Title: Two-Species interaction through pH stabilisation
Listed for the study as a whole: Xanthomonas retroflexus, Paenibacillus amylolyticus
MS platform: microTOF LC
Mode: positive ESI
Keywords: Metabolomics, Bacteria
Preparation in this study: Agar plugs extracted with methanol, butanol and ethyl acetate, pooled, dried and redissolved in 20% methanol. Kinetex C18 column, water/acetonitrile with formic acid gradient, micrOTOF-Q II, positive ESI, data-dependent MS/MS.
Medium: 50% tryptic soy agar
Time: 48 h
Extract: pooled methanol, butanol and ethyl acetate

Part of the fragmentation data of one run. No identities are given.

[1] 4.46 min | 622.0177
[540.0042,100%]
[477.9883,43%]
[558.0179,30%]
[393.9734,24%]
[475.9957,22%]
[455.9912,21%]
[413.9743,18%]
[415.9729,14%]
[331.9596,13%]
[287.9500,12%]
[541.0087,11%]
[289.9451,10%]
[351.9671,10%]
[274.9347,9%]

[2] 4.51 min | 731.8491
[263.1436,100%]
[226.1604,32%]
[217.1387,15%]
[264.1479,13%]
[340.1339,10%]
[409.2115,9%]
[389.2180,8%]
[245.1263,7%]
[360.1926,6%]
[326.1752,5%]
[169.1387,5%]
[714.3790,5%]
[166.0919,5%]
[459.2060,5%]

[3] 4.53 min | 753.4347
[360.1952,100%]
[263.1439,59%]
[361.1977,20%]
[264.1466,9%]
[211.1499,5%]
[308.2013,4%]
[638.3537,4%]
[409.2462,4%]
[537.3030,3%]
[751.4328,3%]
[183.1543,3%]
[362.1995,3%]
[195.1190,2%]
[197.1332,2%]

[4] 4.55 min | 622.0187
[540.0051,100%]
[477.9859,38%]
[558.0213,32%]
[475.9936,22%]
[393.9735,22%]
[455.9869,20%]
[289.9474,19%]
[331.9563,17%]
[413.9755,13%]
[541.0095,13%]
[351.9611,12%]
[415.9747,12%]
[287.9527,11%]
[245.9434,11%]

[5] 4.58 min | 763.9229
[360.1939,100%]
[263.1430,46%]
[361.1971,21%]
[211.1487,14%]
[183.1547,11%]
[707.3961,11%]
[264.1466,10%]
[707.8957,9%]
[308.1988,8%]
[195.1172,5%]
[527.7996,4%]
[708.3924,4%]
[382.1736,4%]
[362.1996,4%]

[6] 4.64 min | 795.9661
[231.1758,100%]
[280.1697,90%]
[211.1494,79%]
[199.1131,77%]
[209.0990,77%]
[326.1745,70%]
[227.1074,69%]
[393.2494,66%]
[183.1550,61%]
[308.1647,57%]
[439.2541,53%]
[441.3067,53%]
[421.2481,44%]
[181.1034,41%]

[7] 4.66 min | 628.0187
[292.1334,100%]
[136.0830,91%]
[181.1025,58%]
[231.1743,40%]
[421.1744,39%]
[169.1393,33%]
[197.1335,33%]
[275.1084,23%]
[183.1544,19%]
[293.1376,19%]
[258.1031,17%]
[310.2150,16%]
[510.8011,14%]
[137.0867,11%]

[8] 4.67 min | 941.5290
[292.1330,100%]
[421.1726,74%]
[136.0827,39%]
[441.3070,26%]
[181.1025,22%]
[275.1066,20%]
[422.1734,20%]
[211.1500,19%]
[293.1348,18%]
[231.1752,18%]
[169.1398,15%]
[197.1330,15%]
[615.8730,13%]
[258.1104,13%]

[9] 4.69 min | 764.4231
[360.1942,100%]
[263.1435,39%]
[211.1497,14%]
[361.2007,14%]
[707.4073,10%]
[707.8978,10%]
[195.1178,8%]
[229.1596,8%]
[189.0947,7%]
[264.1473,7%]
[308.1930,6%]
[120.0891,6%]
[409.2427,6%]
[188.1069,6%]

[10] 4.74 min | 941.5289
[292.1332,100%]
[421.1743,82%]
[136.0833,35%]
[441.3068,32%]
[181.1008,29%]
[197.1355,26%]
[293.1295,25%]
[211.1498,25%]
[231.1744,21%]
[422.1709,19%]
[183.1532,18%]
[324.2313,16%]
[617.2944,15%]
[169.1390,15%]

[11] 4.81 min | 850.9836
[437.2056,100%]
[409.2101,60%]
[169.1401,57%]
[338.1377,54%]
[231.1758,48%]
[211.1498,29%]
[441.3080,27%]
[550.2872,23%]
[438.2077,20%]
[183.1555,20%]
[324.2315,13%]
[410.2160,13%]
[615.8711,12%]
[197.1327,11%]

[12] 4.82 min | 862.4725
[437.2040,100%]
[169.1398,80%]
[338.1371,73%]
[409.2104,66%]
[231.1764,52%]
[211.1504,36%]
[441.3089,34%]
[438.2086,30%]
[183.1539,28%]
[550.2873,24%]
[197.1340,22%]
[410.2146,22%]
[500.2878,22%]
[649.8154,20%]

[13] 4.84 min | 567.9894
[169.1403,100%]
[338.1385,71%]
[437.2065,33%]
[197.1328,26%]
[409.2114,26%]
[183.1537,24%]
[231.1757,19%]
[496.8094,19%]
[404.7320,19%]
[155.0907,18%]
[510.8053,15%]
[342.2077,15%]
[241.0854,14%]
[388.7467,14%]

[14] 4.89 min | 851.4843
[437.2051,100%]
[409.2097,59%]
[338.1371,52%]
[169.1396,52%]
[231.1755,51%]
[211.1500,28%]
[441.3084,27%]
[550.2869,25%]
[183.1549,25%]
[438.2070,21%]
[324.2316,15%]
[410.2191,14%]
[197.1331,12%]
[607.3052,12%]

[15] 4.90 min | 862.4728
[437.2018,100%]
[338.1360,90%]
[169.1400,67%]
[409.2106,57%]
[231.1751,52%]
[211.1491,36%]
[441.3048,34%]
[438.2054,31%]
[550.2891,27%]
[183.1534,22%]
[741.9376,17%]
[324.2313,16%]
[339.1412,15%]
[197.1333,15%]

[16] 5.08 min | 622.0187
[540.0044,100%]
[477.9892,42%]
[558.0159,31%]
[475.9945,26%]
[393.9747,25%]
[331.9578,20%]
[413.9775,16%]
[415.9741,15%]
[455.9891,14%]
[351.9604,14%]
[274.9360,12%]
[541.0124,11%]
[289.9497,10%]
[329.9547,9%]

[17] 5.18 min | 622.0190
[540.0060,100%]
[477.9872,38%]
[558.0181,33%]
[331.9576,30%]
[393.9736,26%]
[413.9781,23%]
[475.9919,23%]
[455.9880,22%]
[415.9734,19%]
[351.9635,16%]
[289.9480,12%]
[541.0053,11%]
[267.9443,10%]
[291.9423,9%]

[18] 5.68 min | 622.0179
[540.0068,100%]
[477.9869,35%]
[558.0168,34%]
[393.9731,22%]
[455.9860,20%]
[475.9957,19%]
[331.9579,18%]
[413.9767,17%]
[415.9727,15%]
[289.9463,14%]
[541.0065,10%]
[351.9658,10%]
[311.9502,9%]
[125.9984,8%]

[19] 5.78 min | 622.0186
[540.0058,100%]
[477.9865,38%]
[558.0157,24%]
[413.9780,18%]
[331.9561,17%]
[475.9957,16%]
[393.9750,16%]
[455.9854,15%]
[415.9718,11%]
[351.9647,10%]
[541.0103,10%]
[289.9519,8%]
[274.9357,8%]
[309.9554,7%]

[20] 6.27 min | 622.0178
[540.0081,100%]
[477.9889,39%]
[393.9729,31%]
[558.0184,30%]
[475.9978,22%]
[331.9599,20%]
[455.9883,19%]
[413.9744,17%]
[415.9748,16%]
[541.0078,16%]
[351.9637,15%]
[289.9483,12%]
[329.9661,11%]
[274.9362,11%]

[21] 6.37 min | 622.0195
[622.0285,100%]
[540.0054,16%]
[477.9882,7%]
[558.0155,4%]
[393.9723,4%]
[475.9935,4%]
[455.9850,3%]
[331.9547,3%]
[413.9772,3%]
[415.9776,3%]
[289.9455,3%]
[541.0088,3%]
[351.9678,2%]
[287.9488,2%]

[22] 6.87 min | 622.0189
[540.0067,100%]
[558.0177,39%]
[477.9872,38%]
[393.9732,33%]
[455.9865,24%]
[331.9592,21%]
[415.9728,20%]
[475.9943,17%]
[413.9783,15%]
[541.0098,12%]
[351.9608,10%]
[290.9341,9%]
[329.9617,9%]
[457.9843,8%]

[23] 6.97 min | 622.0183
[540.0042,100%]
[477.9864,49%]
[558.0164,45%]
[393.9722,36%]
[475.9946,27%]
[413.9792,25%]
[415.9778,22%]
[455.9890,17%]
[351.9619,16%]
[331.9573,16%]
[289.9480,16%]
[541.0043,14%]
[290.9325,13%]
[287.9528,11%]

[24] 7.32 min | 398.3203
[352.3240,100%]
[184.1387,43%]
[353.3264,26%]
[138.1337,16%]
[98.0672,6%]
[156.0713,5%]
[166.1283,5%]
[212.1338,5%]
[230.1433,4%]
[128.0761,4%]
[185.1416,4%]
[144.0710,3%]
[354.3288,3%]
[110.0685,2%]

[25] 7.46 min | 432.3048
[386.3069,100%]
[218.1224,49%]
[387.3093,26%]
[172.1182,18%]
[200.1123,18%]
[246.1173,10%]
[219.1257,8%]
[432.3097,8%]
[388.3139,4%]
[98.0661,3%]
[264.1248,3%]
[201.1153,3%]
[120.0868,3%]
[284.2596,2%]

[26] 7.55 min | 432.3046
[386.3072,100%]
[218.1231,40%]
[387.3101,27%]
[172.1177,16%]
[200.1121,11%]
[246.1185,9%]
[219.1271,7%]
[264.1266,4%]
[388.3138,4%]
[201.1144,3%]
[120.0881,2%]
[247.1232,2%]
[173.1185,2%]
[133.0709,2%]

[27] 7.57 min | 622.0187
[540.0074,100%]
[477.9865,52%]
[558.0166,29%]
[455.9862,28%]
[475.9964,28%]
[393.9710,26%]
[413.9780,25%]
[331.9592,24%]
[351.9658,20%]
[541.0077,17%]
[415.9770,13%]
[311.9521,10%]
[373.9647,10%]
[290.9323,9%]

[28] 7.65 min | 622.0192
[540.0071,100%]
[477.9875,41%]
[393.9710,34%]
[558.0152,29%]
[475.9940,21%]
[455.9874,20%]
[289.9464,17%]
[351.9633,17%]
[415.9717,16%]
[413.9789,15%]
[331.9583,15%]
[541.0070,14%]
[287.9520,13%]
[290.9323,12%]

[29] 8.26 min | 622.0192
[540.0078,100%]
[619.4381,81%]
[620.4401,35%]
[477.9874,33%]
[558.0185,29%]
[475.9933,23%]
[413.9770,22%]
[393.9712,20%]
[415.9716,19%]
[331.9559,17%]
[455.9901,16%]
[269.9405,15%]
[289.9465,15%]
[541.0098,13%]

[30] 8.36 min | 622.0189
[540.0071,100%]
[558.0195,35%]
[477.9894,31%]
[393.9700,29%]
[455.9828,20%]
[475.9959,19%]
[331.9576,15%]
[415.9735,15%]
[541.0034,14%]
[269.9382,13%]
[413.9769,13%]
[289.9460,12%]
[290.9333,11%]
[309.9539,8%]

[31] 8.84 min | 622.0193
[540.0065,100%]
[558.0183,27%]
[475.9935,26%]
[393.9739,25%]
[477.9894,22%]
[413.9774,18%]
[455.9855,16%]
[269.9407,15%]
[331.9589,13%]
[415.9747,12%]
[289.9414,11%]
[287.9521,9%]
[351.9605,9%]
[457.9894,8%]

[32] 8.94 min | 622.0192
[540.0071,100%]
[477.9897,40%]
[558.0165,38%]
[455.9876,27%]
[393.9748,25%]
[475.9946,21%]
[415.9753,20%]
[331.9562,18%]
[413.9822,15%]
[289.9460,15%]
[290.9312,12%]
[351.9624,12%]
[269.9425,11%]
[267.9429,9%]

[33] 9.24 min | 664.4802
[523.4720,100%]
[524.4750,29%]
[268.2671,11%]
[299.2627,9%]
[525.4785,8%]
[521.4509,5%]
[109.1081,5%]

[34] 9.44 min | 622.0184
[540.0058,100%]
[477.9883,51%]
[558.0210,37%]
[393.9725,27%]
[413.9787,25%]
[475.9966,24%]
[455.9869,22%]
[351.9604,21%]
[415.9683,18%]
[331.9583,17%]
[287.9489,17%]
[289.9438,16%]
[269.9404,16%]
[395.9643,12%]

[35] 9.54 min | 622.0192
[540.0046,100%]
[477.9865,36%]
[558.0182,31%]
[393.9700,22%]
[331.9601,20%]
[475.9952,19%]
[455.9894,18%]
[415.9723,16%]
[413.9747,14%]
[289.9486,12%]
[269.9418,11%]
[541.0076,10%]
[351.9677,10%]
[290.9284,7%]

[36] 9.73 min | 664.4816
[523.4706,100%]
[524.4737,28%]
[268.2653,13%]
[299.2610,8%]
[525.4747,8%]
[95.0900,5%]
[225.2264,4%]
[207.2167,4%]
[269.2693,4%]

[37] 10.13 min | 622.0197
[540.0076,100%]
[619.0969,69%]
[620.0984,63%]
[477.9860,62%]
[393.9728,43%]
[558.0143,33%]
[475.9903,24%]
[413.9771,23%]
[455.9903,21%]
[331.9555,19%]
[351.9662,18%]
[287.9496,17%]
[457.9897,15%]
[290.9286,14%]

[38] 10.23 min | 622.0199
[622.0287,100%]
[540.0054,16%]
[477.9877,6%]
[558.0162,5%]
[475.9955,4%]
[413.9759,4%]
[455.9895,4%]
[415.9722,3%]
[393.9727,3%]
[289.9488,3%]
[331.9566,2%]
[351.9661,2%]
[269.9421,2%]
[541.0076,2%]

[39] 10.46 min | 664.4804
[523.4707,100%]
[524.4764,47%]
[299.2626,14%]
[268.2695,14%]
[525.4810,8%]
[123.1259,4%]
[521.4609,3%]
[207.2166,3%]

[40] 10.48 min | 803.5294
[413.2702,100%]
[414.2704,26%]
[301.1454,15%]
[415.2737,3%]
[302.1482,2%]
[189.0216,2%]

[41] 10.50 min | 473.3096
[361.1967,100%]
[305.1334,47%]
[362.1998,22%]
[249.0737,20%]
[306.1375,10%]
[417.2558,8%]
[418.2634,4%]

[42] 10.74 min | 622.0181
[540.0058,100%]
[477.9867,31%]
[393.9735,31%]
[475.9927,26%]
[558.0182,24%]
[413.9734,23%]
[455.9872,21%]
[541.0070,16%]
[289.9469,16%]
[331.9569,15%]
[415.9777,14%]
[269.9419,14%]
[290.9368,13%]
[351.9638,12%]

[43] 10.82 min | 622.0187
[540.0061,100%]
[477.9876,41%]
[475.9944,34%]
[558.0202,31%]
[393.9715,29%]
[331.9576,27%]
[289.9474,20%]
[415.9710,19%]
[455.9888,19%]
[413.9770,18%]
[351.9644,16%]
[541.0070,15%]
[291.9422,14%]
[269.9431,13%]

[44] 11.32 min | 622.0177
[622.0269,100%]
[540.0018,18%]
[335.2217,7%]
[385.1990,6%]
[477.9878,6%]
[455.9924,5%]
[558.0183,5%]
[475.9955,4%]
[393.9736,3%]
[413.9803,2%]

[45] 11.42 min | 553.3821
[313.1840,100%]
[553.3877,17%]
[314.1857,16%]
[315.1832,6%]
[263.1991,6%]
[550.6285,4%]
[312.1759,4%]
[551.6310,3%]
[298.3470,1%]
[316.1804,1%]
[264.2073,1%]
[551.3745,1%]

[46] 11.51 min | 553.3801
[313.1845,100%]
[550.6274,27%]
[314.1859,17%]
[551.6301,16%]
[551.3752,5%]
[263.2018,5%]
[315.1868,4%]
[312.1786,3%]
[298.3416,3%]

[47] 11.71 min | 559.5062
[559.5182,100%]
[559.3907,5%]

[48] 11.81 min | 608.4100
[608.4229,100%]

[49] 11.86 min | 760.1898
[299.0641,100%]
[355.0722,92%]
[359.0310,47%]
[223.0697,47%]
[281.0545,46%]
[225.0495,34%]
[285.0110,28%]
[356.0763,26%]
[341.0199,24%]
[300.0702,23%]
[239.1009,23%]
[415.0370,19%]
[357.0686,18%]
[360.0338,17%]

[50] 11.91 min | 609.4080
[441.2312,100%]

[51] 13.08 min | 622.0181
[540.0076,100%]
[477.9914,44%]
[558.0187,41%]
[475.9917,29%]
[393.9738,22%]
[415.9743,21%]
[413.9751,19%]
[541.0118,18%]
[331.9568,17%]
[351.9636,17%]
[455.9872,15%]
[269.9454,12%]
[289.9487,11%]
[287.9542,10%]

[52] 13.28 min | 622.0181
[540.0052,100%]
[477.9882,38%]
[393.9708,34%]
[558.0137,32%]
[413.9791,24%]
[475.9911,23%]
[331.9570,19%]
[455.9889,18%]
[541.0058,14%]
[415.9780,14%]
[351.9623,12%]
[289.9497,11%]
[333.9528,11%]
[287.9515,10%]

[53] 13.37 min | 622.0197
[540.0035,100%]
[477.9869,42%]
[558.0159,29%]
[393.9726,27%]
[475.9923,22%]
[413.9776,20%]
[351.9618,15%]
[455.9880,15%]
[331.9565,15%]
[415.9733,13%]
[289.9477,10%]
[274.9369,10%]
[287.9520,10%]
[541.0084,9%]
